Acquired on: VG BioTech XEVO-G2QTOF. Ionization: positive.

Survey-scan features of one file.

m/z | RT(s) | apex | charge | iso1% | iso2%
236.960 | 735 | 3.3e2 | - | - | -
425.163 | 736 | 1.9e2 | - | - | -
275.126 | 736 | 1.9e2 | - | - | -
565.153 | 736 | 1.7e2 | - | - | -
235.134 | 736 | 1.1e2 | - | - | -
365.162 | 737 | 2.9e2 | - | - | -
200.128 | 737 | 2.6e2 | - | - | -
136.023 | 737 | 1.2e2 | - | - | -
369.203 | 737 | 1.2e2 | - | - | -
231.098 | 737 | 2.8e2 | - | - | -
337.208 | 737 | 1.8e2 | - | - | -
129.112 | 737 | 1.2e2 | - | - | -
83.060 | 737 | 1.1e2 | - | - | -
234.961 | 739 | 4.1e2 | - | - | -
465.338 | 739 | 1.6e2 | - | - | -
565.136 | 739 | 1.1e2 | - | - | -
225.168 | 740 | 2.4e2 | - | - | -
189.961 | 740 | 1.6e2 | - | - | -
354.404 | 740 | 1.4e2 | - | - | -
144.984 | 740 | 4.2e2 | - | - | -
354.410 | 740 | 2.8e2 | - | - | -
202.181 | 740 | 1.5e2 | - | - | -
383.179 | 741 | 1.5e2 | - | - | -
541.220 | 741 | 1.2e2 | - | - | -
111.090 | 741 | 1.1e2 | - | - | -
349.175 | 742 | 4.1e2 | 1 | 28 | 31
122.924 | 742 | 2.1e2 | - | - | -
158.116 | 742 | 2.0e2 | - | - | -
182.189 | 742 | 1.6e2 | - | - | -
112.017 | 742 | 1.3e2 | - | - | -
102.076 | 742 | 1.4e2 | - | - | -
525.229 | 743 | 2.4e2 | - | - | -
338.337 | 743 | 1.6e2 | - | - | -
413.167 | 743 | 1.4e2 | - | - | -
397.169 | 743 | 1.2e2 | - | - | -
142.101 | 743 | 1.2e2 | - | - | -
289.141 | 743 | 4.9e2 | - | - | -
349.183 | 743 | 2.7e2 | - | - | -
136.022 | 743 | 1.3e2 | - | - | -
251.188 | 743 | 1.3e2 | - | - | -
351.194 | 744 | 3.3e2 | - | - | -
200.163 | 744 | 2.2e2 | - | - | -
425.155 | 744 | 1.6e2 | - | - | -
114.091 | 744 | 1.2e2 | - | - | -
129.066 | 745 | 1.5e2 | - | - | -
146.979 | 745 | 3.3e2 | - | - | -
365.175 | 745 | 2.6e2 | 1 | 38 | -
337.210 | 745 | 1.9e2 | - | - | -
558.080 | 747 | 3.8e2 | - | - | -
289.135 | 747 | 2.8e2 | - | - | -
111.019 | 747 | 2.2e2 | - | - | -
366.374 | 747 | 2.2e2 | - | - | -
200.126 | 747 | 2.2e2 | - | - | -
536.163 | 747 | 2.2e2 | - | - | -
240.161 | 747 | 2.1e2 | - | - | -
427.156 | 747 | 1.3e2 | - | - | -
347.174 | 747 | 1.3e2 | - | - | -
102.074 | 747 | 1.2e2 | - | - | -
254.145 | 747 | 1.2e2 | - | - | -
377.133 | 747 | 1.1e2 | - | - | -
536.155 | 748 | 3.8e2 | - | - | -
139.917 | 748 | 1.2e2 | - | - | -
569.363 | 748 | 4.5e2 | 1 | 36 | -
231.104 | 748 | 2.1e2 | - | - | -
100.075 | 748 | 1.8e2 | - | - | -
379.148 | 748 | 1.3e2 | - | - | -
132.138 | 748 | 1.2e2 | - | - | -
236.963 | 749 | 3.9e2 | - | - | -
233.080 | 749 | 2.8e2 | - | - | -
184.132 | 749 | 2.6e2 | - | - | -
381.163 | 749 | 2.5e2 | - | - | -
425.164 | 749 | 2.1e2 | - | - | -
122.925 | 749 | 2.1e2 | - | - | -
103.954 | 749 | 1.1e2 | - | - | -
347.187 | 750 | 1.6e2 | - | - | -
130.155 | 750 | 2.6e2 | - | - | -
353.214 | 750 | 2.2e2 | - | - | -
207.152 | 750 | 1.5e2 | - | - | -
142.097 | 750 | 1.4e2 | - | - | -
323.133 | 750 | 1.4e2 | - | - | -
231.101 | 751 | 2.5e2 | - | - | -
251.184 | 751 | 1.6e2 | - | - | -
565.155 | 751 | 1.5e2 | - | - | -
429.240 | 751 | 1.2e2 | - | - | -
413.180 | 751 | 1.2e2 | - | - | -
240.157 | 751 | 1.3e2 | - | - | -
140.105 | 751 | 1.2e2 | - | - | -
184.988 | 751 | 1.2e2 | - | - | -
558.089 | 752 | 4.5e2 | - | - | -
191.962 | 752 | 1.2e2 | - | - | -
130.158 | 752 | 4.2e2 | - | - | -
363.154 | 752 | 2.8e2 | - | - | -
525.212 | 752 | 2.5e2 | - | - | -
560.094 | 752 | 1.8e2 | - | - | -
367.189 | 753 | 2.7e2 | - | - | -
111.023 | 753 | 2.1e2 | - | - | -
354.411 | 753 | 2.0e2 | - | - | -
536.183 | 753 | 1.3e2 | - | - | -
158.119 | 753 | 1.1e2 | - | - | -
537.156 | 753 | 1.7e2 | 1 | 38 | -
139.911 | 753 | 1.2e2 | - | - | -
349.180 | 754 | 4.2e2 | - | - | -
350.177 | 754 | 1.1e2 | - | - | -
399.193 | 756 | 2.2e2 | - | - | -
415.194 | 756 | 1.6e2 | - | - | -
365.163 | 756 | 1.3e2 | - | - | -
225.167 | 756 | 3.3e2 | - | - | -
425.157 | 756 | 2.5e2 | - | - | -
111.092 | 756 | 2.2e2 | - | - | -
235.181 | 756 | 2.2e2 | - | - | -
200.166 | 756 | 1.7e2 | - | - | -
136.020 | 756 | 1.5e2 | - | - | -
235.133 | 756 | 1.1e2 | - | - | -
129.066 | 757 | 1.3e2 | - | - | -
236.143 | 757 | 3.1e2 | - | - | -
345.039 | 757 | 1.7e2 | - | - | -
142.102 | 757 | 1.4e2 | - | - | -
279.094 | 757 | 1.1e2 | - | - | -
207.159 | 758 | 2.3e2 | - | - | -
200.130 | 758 | 2.1e2 | - | - | -
233.079 | 758 | 2.0e2 | - | - | -
351.185 | 758 | 2.0e2 | - | - | -
337.214 | 758 | 1.1e2 | - | - | -
202.180 | 758 | 4.1e2 | 1 | 16 | -
236.966 | 758 | 3.1e2 | - | - | -
187.129 | 758 | 1.8e2 | - | - | -
125.088 | 758 | 1.2e2 | - | - | -
565.133 | 758 | 1.1e2 | - | - | -
184.133 | 759 | 3.4e2 | - | - | -
112.087 | 759 | 3.1e2 | - | - | -
525.239 | 759 | 1.2e2 | - | - | -
171.149 | 760 | 3.6e2 | - | - | -
100.076 | 760 | 1.5e2 | - | - | -
187.123 | 760 | 2.1e2 | - | - | -
369.201 | 760 | 1.6e2 | - | - | -
142.096 | 760 | 1.2e2 | - | - | -
245.110 | 761 | 4.1e2 | - | - | -
428.993 | 761 | 1.4e2 | - | - | -
102.075 | 761 | 1.4e2 | - | - | -
289.139 | 762 | 4.7e2 | - | - | -
158.115 | 762 | 2.0e2 | - | - | -
112.090 | 762 | 1.9e2 | - | - | -
381.172 | 762 | 1.5e2 | - | - | -
413.173 | 764 | 2.6e2 | - | - | -
70.064 | 764 | 1.2e2 | - | - | -
289.146 | 765 | 3.4e2 | - | - | -
129.106 | 765 | 1.6e2 | - | - | -
369.210 | 765 | 1.5e2 | - | - | -
349.176 | 765 | 3.9e2 | - | - | -
363.161 | 766 | 2.3e2 | - | - | -
147.076 | 768 | 2.8e2 | - | - | -
624.287 | 768 | 2.6e2 | - | - | -
99.512 | 769 | 4.0e2 | - | - | -
167.016 | 769 | 3.4e2 | - | - | -
92.501 | 769 | 3.3e2 | - | - | -
109.521 | 769 | 3.0e2 | - | - | -
113.518 | 769 | 2.4e2 | - | - | -
153.957 | 769 | 2.4e2 | - | - | -
81.520 | 769 | 2.3e2 | - | - | -
100.510 | 769 | 2.1e2 | - | - | -
89.007 | 769 | 1.7e2 | - | - | -
134.044 | 769 | 1.2e2 | - | - | -
169.086 | 770 | 1.7e2 | - | - | -
158.982 | 770 | 1.9e2 | - | - | -
181.982 | 770 | 1.8e2 | - | - | -
153.992 | 770 | 1.5e2 | - | - | -
256.918 | 772 | 2.7e2 | - | - | -
196.994 | 772 | 1.9e2 | - | - | -
150.990 | 772 | 1.5e2 | - | - | -
238.953 | 772 | 1.4e2 | - | - | -
125.965 | 772 | 1.2e2 | - | - | -
149.987 | 772 | 4.9e2 | - | - | -
154.967 | 772 | 3.9e2 | - | - | -
124.955 | 772 | 1.4e2 | - | - | -
242.981 | 773 | 2.7e2 | - | - | -
183.962 | 773 | 2.1e2 | - | - | -
108.961 | 773 | 1.9e2 | - | - | -
180.969 | 773 | 1.2e2 | - | - | -
130.007 | 773 | 1.6e2 | - | - | -
151.978 | 773 | 1.6e2 | - | - | -
127.972 | 773 | 2.0e2 | - | - | -
131.929 | 773 | 1.1e2 | - | - | -
140.999 | 774 | 1.6e2 | - | - | -
166.984 | 774 | 1.1e2 | - | - | -
282.907 | 774 | 4.2e2 | - | - | -
243.891 | 774 | 1.2e2 | - | - | -
249.914 | 775 | 3.5e2 | - | - | -
284.916 | 775 | 3.4e2 | - | - | -
160.985 | 775 | 2.9e2 | - | - | -
178.987 | 775 | 1.5e2 | - | - | -
146.980 | 775 | 1.4e2 | - | - | -
285.915 | 775 | 1.2e2 | - | - | -
258.889 | 775 | 2.7e2 | - | - | -
161.982 | 775 | 1.6e2 | - | - | -
160.983 | 775 | 3.3e2 | - | - | -
199.975 | 775 | 2.8e2 | - | - | -
253.908 | 775 | 2.2e2 | - | - | -
168.996 | 775 | 1.4e2 | - | - | -
201.979 | 775 | 1.3e2 | - | - | -
284.912 | 775 | 3.7e2 | - | - | -
354.841 | 775 | 3.4e2 | - | - | -
353.835 | 775 | 1.5e2 | - | - | -
279.090 | 775 | 1.5e2 | - | - | -
355.843 | 776 | 1.7e2 | - | - | -
186.988 | 776 | 1.5e2 | - | - | -
125.962 | 776 | 1.4e2 | - | - | -
111.984 | 776 | 1.1e2 | - | - | -
124.957 | 776 | 1.1e2 | - | - | -
213.888 | 776 | 1.8e2 | - | - | -
141.978 | 776 | 1.8e2 | - | - | -
196.998 | 776 | 1.5e2 | - | - | -
313.811 | 776 | 2.2e2 | - | - | -
161.978 | 776 | 1.5e2 | - | - | -
186.979 | 777 | 2.9e2 | - | - | -
171.997 | 777 | 1.8e2 | - | - | -
242.981 | 777 | 1.5e2 | - | - | -
151.979 | 777 | 1.2e2 | - | - | -
98.983 | 777 | 1.2e2 | - | - | -
158.001 | 777 | 3.4e2 | - | - | -
140.949 | 777 | 2.4e2 | - | - | -
242.884 | 777 | 1.9e2 | - | - | -
342.810 | 777 | 1.2e2 | - | - | -
127.973 | 777 | 2.0e2 | - | - | -
196.992 | 777 | 1.7e2 | - | - | -
239.894 | 777 | 1.6e2 | - | - | -
140.995 | 778 | 1.8e2 | - | - | -
140.956 | 778 | 1.8e2 | - | - | -
149.931 | 778 | 1.7e2 | - | - | -
112.519 | 778 | 1.5e2 | - | - | -
158.985 | 778 | 1.4e2 | - | - | -
213.893 | 778 | 1.6e2 | - | - | -
111.986 | 778 | 1.4e2 | - | - | -
147.933 | 778 | 1.4e2 | - | - | -
159.964 | 778 | 1.3e2 | - | - | -
109.022 | 779 | 3.5e2 | - | - | -
178.992 | 779 | 2.3e2 | - | - | -
99.512 | 779 | 1.1e2 | - | - | -
201.975 | 779 | 1.1e2 | - | - | -
88.507 | 779 | 1.6e2 | - | - | -
90.508 | 781 | 2.6e2 | - | - | -
91.502 | 781 | 2.3e2 | - | - | -
143.960 | 781 | 1.8e2 | - | - | -
111.981 | 781 | 1.8e2 | - | - | -
137.963 | 781 | 1.7e2 | - | - | -
90.009 | 782 | 2.0e2 | - | - | -
125.966 | 782 | 1.5e2 | - | - | -
197.990 | 782 | 1.3e2 | - | - | -
169.977 | 783 | 5.0e2 | - | - | -
98.512 | 783 | 3.8e2 | - | - | -
186.984 | 783 | 2.6e2 | - | - | -
141.983 | 783 | 1.5e2 | - | - | -
147.930 | 783 | 1.5e2 | - | - | -
193.931 | 783 | 1.5e2 | - | - | -
236.937 | 783 | 1.4e2 | - | - | -
174.956 | 783 | 1.1e2 | - | - | -
165.978 | 783 | 1.3e2 | - | - | -
144.979 | 783 | 1.3e2 | - | - | -
128.970 | 783 | 1.2e2 | - | - | -
200.997 | 784 | 1.5e2 | - | - | -
138.979 | 784 | 1.5e2 | - | - | -
172.954 | 784 | 1.3e2 | - | - | -
143.956 | 785 | 2.7e2 | - | - | -
144.985 | 785 | 2.0e2 | - | - | -
127.968 | 785 | 1.2e2 | - | - | -
234.955 | 785 | 1.1e2 | - | - | -
102.032 | 785 | 1.2e2 | - | - | -
140.950 | 786 | 1.7e2 | - | - | -
287.881 | 786 | 1.2e2 | - | - | -
188.959 | 787 | 1.7e2 | - | - | -
90.005 | 787 | 1.5e2 | - | - | -
147.969 | 787 | 1.5e2 | - | - | -
142.962 | 789 | 3.4e2 | - | - | -
126.970 | 789 | 3.1e2 | - | - | -
258.889 | 789 | 2.3e2 | - | - | -
131.967 | 790 | 2.3e2 | - | - | -
199.994 | 790 | 1.8e2 | - | - | -
137.966 | 790 | 1.4e2 | - | - | -
97.971 | 790 | 2.9e2 | - | - | -
126.974 | 790 | 2.2e2 | - | - | -
236.943 | 790 | 1.3e2 | - | - | -
276.897 | 790 | 1.2e2 | - | - | -
156.965 | 791 | 4.2e2 | - | - | -
180.986 | 791 | 3.1e2 | - | - | -
202.950 | 791 | 2.0e2 | - | - | -
128.970 | 791 | 2.0e2 | - | - | -
142.990 | 791 | 1.3e2 | - | - | -
113.017 | 791 | 1.3e2 | - | - | -
145.927 | 792 | 2.0e2 | - | - | -
172.978 | 792 | 1.3e2 | - | - | -
183.988 | 792 | 3.6e2 | - | - | -
180.990 | 792 | 2.4e2 | - | - | -
199.989 | 793 | 4.0e2 | - | - | -
90.008 | 793 | 1.2e2 | - | - | -
187.958 | 793 | 1.3e2 | - | - | -
138.480 | 793 | 1.1e2 | - | - | -
145.952 | 794 | 1.7e2 | - | - | -
275.890 | 794 | 1.2e2 | - | - | -
193.925 | 795 | 2.2e2 | - | - | -
210.930 | 795 | 1.7e2 | - | - | -
131.930 | 795 | 1.1e2 | - | - | -
258.885 | 797 | 3.3e2 | - | - | -
129.954 | 797 | 1.5e2 | - | - | -
145.955 | 797 | 1.1e2 | - | - | -
186.983 | 797 | 2.3e2 | - | - | -
112.957 | 797 | 1.4e2 | - | - | -
184.960 | 797 | 1.4e2 | - | - | -
142.989 | 797 | 1.1e2 | - | - | -
148.977 | 797 | 1.1e2 | - | - | -
111.984 | 798 | 1.3e2 | - | - | -
187.955 | 798 | 1.3e2 | - | - | -
184.983 | 799 | 4.3e2 | - | - | -
169.966 | 799 | 1.2e2 | - | - | -
110.523 | 799 | 1.2e2 | - | - | -
153.128 | 799 | 1.1e2 | - | - | -
182.960 | 800 | 3.0e2 | - | - | -
117.933 | 800 | 2.4e2 | - | - | -
178.989 | 800 | 1.6e2 | - | - | -
147.930 | 800 | 1.2e2 | - | - | -
303.887 | 800 | 1.2e2 | - | - | -
176.972 | 800 | 1.1e2 | - | - | -
182.962 | 801 | 3.0e2 | - | - | -
195.993 | 801 | 1.9e2 | - | - | -
114.971 | 801 | 1.6e2 | - | - | -
97.962 | 801 | 1.1e2 | - | - | -
111.971 | 801 | 1.1e2 | - | - | -
112.018 | 802 | 2.0e2 | - | - | -
110.521 | 802 | 1.1e2 | - | - | -
96.960 | 802 | 3.6e2 | - | - | -
171.992 | 803 | 4.3e2 | - | - | -
143.959 | 803 | 4.6e2 | - | - | -
145.927 | 805 | 2.6e2 | - | - | -
98.513 | 805 | 1.9e2 | - | - | -
114.965 | 805 | 1.7e2 | - | - | -
176.968 | 805 | 1.2e2 | - | - | -
149.932 | 805 | 1.5e2 | - | - | -
140.999 | 805 | 1.4e2 | - | - | -
89.940 | 806 | 1.3e2 | - | - | -
258.893 | 806 | 1.3e2 | - | - | -
187.960 | 807 | 1.9e2 | - | - | -
169.980 | 807 | 1.5e2 | - | - | -
210.928 | 807 | 1.3e2 | - | - | -
172.980 | 807 | 1.2e2 | - | - | -
148.974 | 808 | 1.2e2 | - | - | -
201.958 | 808 | 1.2e2 | - | - | -
241.881 | 809 | 1.4e2 | - | - | -
145.954 | 809 | 1.6e2 | - | - | -
136.950 | 809 | 1.3e2 | - | - | -
199.984 | 809 | 1.1e2 | - | - | -
184.963 | 810 | 1.7e2 | - | - | -
111.967 | 810 | 1.2e2 | - | - | -
258.888 | 810 | 3.1e2 | - | - | -
131.970 | 810 | 1.4e2 | - | - | -
147.932 | 810 | 1.4e2 | - | - | -
128.970 | 811 | 2.0e2 | - | - | -
146.941 | 811 | 1.5e2 | - | - | -
263.863 | 811 | 1.2e2 | - | - | -
117.934 | 812 | 3.2e2 | - | - | -
241.885 | 813 | 2.0e2 | - | - | -
164.944 | 813 | 1.6e2 | - | - | -
171.147 | 813 | 1.2e2 | - | - | -
112.952 | 814 | 1.2e2 | - | - | -
145.952 | 814 | 2.3e2 | - | - | -
187.961 | 814 | 1.9e2 | - | - | -
161.970 | 814 | 1.8e2 | - | - | -
114.971 | 814 | 1.6e2 | - | - | -
145.958 | 814 | 1.3e2 | - | - | -
172.975 | 815 | 1.2e2 | - | - | -
258.886 | 815 | 2.2e2 | - | - | -
246.862 | 815 | 1.4e2 | - | - | -
183.992 | 815 | 1.4e2 | - | - | -
156.960 | 815 | 1.3e2 | - | - | -
276.890 | 815 | 1.1e2 | - | - | -
89.940 | 816 | 1.2e2 | - | - | -
184.985 | 816 | 3.7e2 | - | - | -
131.930 | 816 | 1.7e2 | - | - | -
116.948 | 816 | 1.1e2 | - | - | -
143.958 | 817 | 4.9e2 | - | - | -
156.966 | 817 | 3.3e2 | - | - | -
117.935 | 817 | 3.1e2 | - | - | -
287.891 | 818 | 1.4e2 | - | - | -
128.973 | 818 | 1.3e2 | - | - | -
114.968 | 818 | 1.2e2 | - | - | -
169.976 | 818 | 1.2e2 | - | - | -
149.929 | 818 | 1.1e2 | - | - | -
144.963 | 818 | 1.1e2 | - | - | -
97.970 | 818 | 2.5e2 | - | - | -
164.947 | 818 | 1.4e2 | - | - | -
193.924 | 818 | 1.1e2 | - | - | -
161.970 | 819 | 1.7e2 | - | - | -
146.934 | 819 | 2.6e2 | - | - | -
97.964 | 819 | 1.6e2 | - | - | -
142.961 | 820 | 4.7e2 | - | - | -
263.870 | 820 | 1.1e2 | - | - | -
156.958 | 820 | 1.2e2 | - | - | -
140.998 | 820 | 1.2e2 | - | - | -
184.984 | 821 | 3.2e2 | - | - | -
193.931 | 821 | 1.2e2 | - | - | -
116.946 | 821 | 1.1e2 | - | - | -
136.951 | 822 | 3.8e2 | - | - | -
184.988 | 822 | 2.5e2 | - | - | -
